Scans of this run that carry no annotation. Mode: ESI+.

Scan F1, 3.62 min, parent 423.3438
59.069 5
100.114 7
214.986 3
294.173 9
423.339 100

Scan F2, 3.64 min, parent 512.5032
88.113 47
89.060 8
100.113 75
177.089 43
327.191 65
327.216 15
351.263 32
434.314 18
495.392 94
512.504 100

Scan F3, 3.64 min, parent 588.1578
135.062 50
197.078 11
326.966 83
341.021 23
388.983 18
398.989 12
403.036 33
415.039 100
465.061 6
477.000 4
477.032 15
477.053 78
481.080 12
493.083 33
553.089 22
553.124 24
571.110 7
571.140 16
588.151 52

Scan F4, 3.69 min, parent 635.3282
163.110 4
203.136 1
219.174 4
223.053 3
227.049 1
241.197 1
271.207 2
279.114 4
297.124 1
305.031 1
335.176 2
361.093 4
411.073 1
467.131 10
500.153 1
523.192 13
523.218 4
553.252 1
573.182 2
579.264 17
599.414 2
617.160 1
618.170 5
635.324 100

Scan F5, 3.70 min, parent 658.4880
88.073 1
100.110 4
100.123 1
133.064 2
147.118 1
177.089 20
317.181 1
318.184 2
459.254 1
559.312 3
559.335 2
560.399 3
598.416 8
598.433 2
620.402 3
641.373 3
641.405 10
658.487 100

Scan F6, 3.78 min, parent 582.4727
88.075 66
88.113 100
100.112 6

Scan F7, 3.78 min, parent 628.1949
73.049 2
207.033 9
223.064 27
241.073 3
267.000 24
281.052 24
297.083 9
341.017 23
355.070 100
371.102 94
389.110 2
429.087 18
445.120 28
593.155 8
611.166 6
628.193 52

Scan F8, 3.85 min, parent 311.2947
55.056 100

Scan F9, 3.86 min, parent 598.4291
383.091 2
405.371 100
429.077 2
429.363 8
501.394 4
509.371 3
545.382 18
545.475 5
545.503 6
563.411 3
563.477 4
563.497 2
581.380 3
581.405 11
581.510 11
598.426 53

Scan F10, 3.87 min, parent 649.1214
135.062 4
476.005 14
501.080 4
525.999 15
554.043 15
649.114 100

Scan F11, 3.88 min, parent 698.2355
88.077 52
88.114 12
400.987 4
521.122 11
594.167 5
594.194 2
638.164 68
638.297 7
656.157 3
698.236 100

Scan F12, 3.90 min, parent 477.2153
117.009 8
135.062 9
147.019 4
159.021 4
165.031 14
183.042 24
198.993 3
229.002 56
244.968 3
294.848 4
326.964 7
352.883 7
354.901 4
361.091 6
372.955 6
379.109 16
388.993 3
417.154 6
417.171 4
435.167 100
477.220 68

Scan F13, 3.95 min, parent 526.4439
88.075 25
88.115 41
100.114 3
135.064 5
326.960 19
327.194 2
341.022 15
341.182 5
403.050 5
415.040 14
419.078 8
491.112 9
526.446 100

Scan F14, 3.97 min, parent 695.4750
59.061 2
100.116 2
163.113 4
203.142 4
219.174 100
242.111 24
269.099 2
460.288 3
580.538 61
635.337 6
678.417 4
678.440 20
678.471 4
695.470 53

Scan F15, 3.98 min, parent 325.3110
83.091 8
84.079 24
88.077 4
88.113 100
121.104 15
139.048 16
141.101 5
156.117 6
180.183 30
182.128 18
198.154 6
199.115 6
204.940 6
208.165 65
208.187 32
220.971 13
223.114 13
224.106 62
226.143 33
226.186 33
238.156 41
280.098 45
283.174 37
283.204 22
308.250 16
308.267 8

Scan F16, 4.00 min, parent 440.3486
71.083 2
83.082 20
88.113 2
89.057 3
100.113 82
107.068 8
303.288 100
423.333 55
423.381 5
440.347 82

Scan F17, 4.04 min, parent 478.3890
88.077 54
88.113 100
149.017 3
297.102 3
391.287 6
478.385 77

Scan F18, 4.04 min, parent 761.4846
179.107 5
219.175 98
744.461 10
761.486 100

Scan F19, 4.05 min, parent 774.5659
184.074 28
615.170 2
714.400 5
756.553 100
774.557 60

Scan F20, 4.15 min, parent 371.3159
57.081 6
59.061 69
97.104 8
100.111 5
101.059 8
111.045 30
129.053 100
142.084 13
143.087 7
147.064 27
159.022 7
162.926 4
209.185 14
241.189 17
259.195 30
267.035 18
284.163 9
371.313 53

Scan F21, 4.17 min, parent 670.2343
83.081 2
100.112 37
653.272 2
653.302 15
670.232 100

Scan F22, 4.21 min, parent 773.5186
100.111 2
184.071 2
197.080 1
198.084 1
309.142 1
309.162 1
310.153 1
342.020 1
429.077 3
430.083 6
554.271 2
614.159 5
614.198 4
662.042 1
668.336 1
678.093 1
711.394 1
711.430 3
713.289 1
713.330 1
713.377 4
713.408 3
738.222 4
755.552 4
773.528 100

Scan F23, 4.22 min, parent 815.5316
88.075 39
184.060 15
184.074 46
234.093 50
490.393 8
579.257 18
670.481 10
753.335 92
755.364 62
755.414 100
755.451 21
759.367 31
759.394 57

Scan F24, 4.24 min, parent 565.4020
133.101 7
133.111 6
137.099 6
145.093 5
211.143 7
257.193 5
281.185 2
283.213 7
347.239 6
361.255 8
427.304 6
478.202 10
505.100 7
565.402 100

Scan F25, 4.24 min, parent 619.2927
117.010 20
559.065 58
589.287 100

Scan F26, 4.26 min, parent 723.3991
59.062 13
100.113 2
550.018 10
663.301 2
705.255 7
723.404 100

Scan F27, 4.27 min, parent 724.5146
59.065 57
88.079 41
88.113 59
100.114 100
119.083 22
184.075 77
491.344 45
620.423 30
625.398 51
664.384 17
683.227 11
722.094 22

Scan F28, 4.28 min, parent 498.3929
100.112 27
299.147 9
299.161 16
356.977 7
372.976 59
378.269 7
399.248 100
399.278 7
498.386 8

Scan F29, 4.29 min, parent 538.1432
191.003 4
207.032 70
223.064 100
225.042 2
265.022 5
281.051 97
297.082 11
299.060 14
326.969 4
503.105 9
521.119 40
521.159 3
538.146 33

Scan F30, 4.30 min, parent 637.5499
59.063 7
59.070 4
100.113 6
393.080 4
525.196 68
581.240 100
620.285 10
620.308 100

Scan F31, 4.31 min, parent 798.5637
184.072 28
391.288 10
739.488 6
780.552 100
798.558 80

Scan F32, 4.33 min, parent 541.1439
207.032 43
208.033 38
209.033 30
210.033 28
223.062 72
224.066 92
225.062 67
226.065 35
267.018 7
281.050 18
282.050 80
283.050 78
284.049 63
298.097 6
299.074 18
300.059 21
300.089 14
301.063 6
302.051 9
302.068 4
316.921 4
328.976 4
342.029 4
374.919 5
480.915 5
506.114 14
524.111 100
541.140 89

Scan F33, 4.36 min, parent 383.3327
88.114 7
127.087 1
130.934 3
143.089 3
187.147 5
218.948 7
234.973 5
383.330 100

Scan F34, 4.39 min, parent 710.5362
55.060 1
83.089 1
100.110 4
119.084 6
129.054 1
133.066 1
135.077 1
184.071 1
237.167 3
281.127 1
411.189 1
593.500 1
611.367 3
611.435 16
611.456 5
625.430 3
637.341 1
665.358 4
666.429 2
693.397 1
693.420 1
710.532 100

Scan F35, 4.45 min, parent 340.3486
58.076 4
81.075 4
83.090 3
84.083 2
93.070 1
96.091 1
97.104 3
98.971 1
100.112 7
111.080 2
122.104 3
123.118 1
127.077 4
129.113 2
150.133 4
171.079 2
197.126 1
213.128 1
248.245 1
305.320 19
323.261 1
323.321 10
340.351 100

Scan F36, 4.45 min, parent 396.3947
59.063 99
100.111 7
112.050 2
396.392 100

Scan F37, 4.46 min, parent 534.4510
73.045 4
100.113 17
235.165 7
268.000 10
268.988 12
269.004 4
305.209 6
323.225 9
355.077 13
356.069 20
357.068 100
369.007 9
397.046 20
427.097 22
433.146 11
435.324 5
435.348 66
517.144 13
517.162 20
534.449 55

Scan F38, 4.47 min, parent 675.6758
125.002 4
184.074 57
185.078 18
186.076 9
240.234 2
303.307 9
321.316 15
338.343 100
657.526 3
675.678 37

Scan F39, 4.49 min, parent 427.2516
100.113 8
101.115 2
164.980 13
178.999 24
366.963 5
427.253 100

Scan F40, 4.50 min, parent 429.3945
57.072 3
67.058 5
100.113 3
101.110 2
102.128 3
109.102 41
127.112 6
165.085 5
166.982 11
180.992 4
249.256 4
341.014 4
393.371 58
411.382 100
429.394 16

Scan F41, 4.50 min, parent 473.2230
147.020 13
147.117 4
165.031 5
210.992 3
229.002 5
305.034 6
361.096 12
417.160 100
473.221 43

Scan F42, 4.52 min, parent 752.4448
100.112 3
132.137 15
447.161 8
653.337 100
752.443 87

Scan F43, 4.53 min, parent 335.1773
57.072 9
149.023 3
159.079 5
175.026 3
193.036 3
193.045 2
197.143 5
205.040 1
213.164 4
215.137 7
215.150 3
223.051 2
228.152 2
231.169 9
243.174 14
271.202 10
271.237 3
277.143 3
279.113 24
283.141 7
335.180 100

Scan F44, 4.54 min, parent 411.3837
57.078 4
67.052 6
81.068 3
88.110 13
109.101 94
127.115 13
143.157 7
324.324 14
351.249 4
393.368 43
411.381 100

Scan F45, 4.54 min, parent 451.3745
199.050 8
352.208 5
434.145 29
451.380 100

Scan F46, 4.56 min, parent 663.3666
59.066 4
135.064 37
184.064 24
326.966 18
400.984 100
401.979 94
401.999 15
478.058 16
490.066 36
540.084 47
552.048 12
552.073 18
556.103 77
568.103 24
605.299 25
605.318 37
645.175 19

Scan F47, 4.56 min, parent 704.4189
100.113 4
279.113 2
447.149 3
605.318 100
617.185 3
643.296 10
644.293 48
704.420 35

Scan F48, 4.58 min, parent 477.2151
57.072 2
147.115 4
193.042 3
205.040 4
213.168 6
215.145 12
223.051 16
243.181 4
271.205 18
277.139 4
279.114 29
281.130 7
283.142 4
287.020 2
305.034 15
335.178 52
361.096 43
417.158 100

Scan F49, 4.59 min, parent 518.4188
55.054 3
83.088 12
100.112 85
102.090 4
361.193 20
417.152 13
417.163 16
473.319 31
518.419 100

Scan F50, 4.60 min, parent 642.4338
337.184 2
456.130 2
457.137 3
505.363 2
511.192 3
512.192 13
513.201 11
568.258 5
569.260 10
624.319 4
625.323 100

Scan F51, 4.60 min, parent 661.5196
124.999 3
184.073 65
661.529 100

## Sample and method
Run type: pooled QC
Method: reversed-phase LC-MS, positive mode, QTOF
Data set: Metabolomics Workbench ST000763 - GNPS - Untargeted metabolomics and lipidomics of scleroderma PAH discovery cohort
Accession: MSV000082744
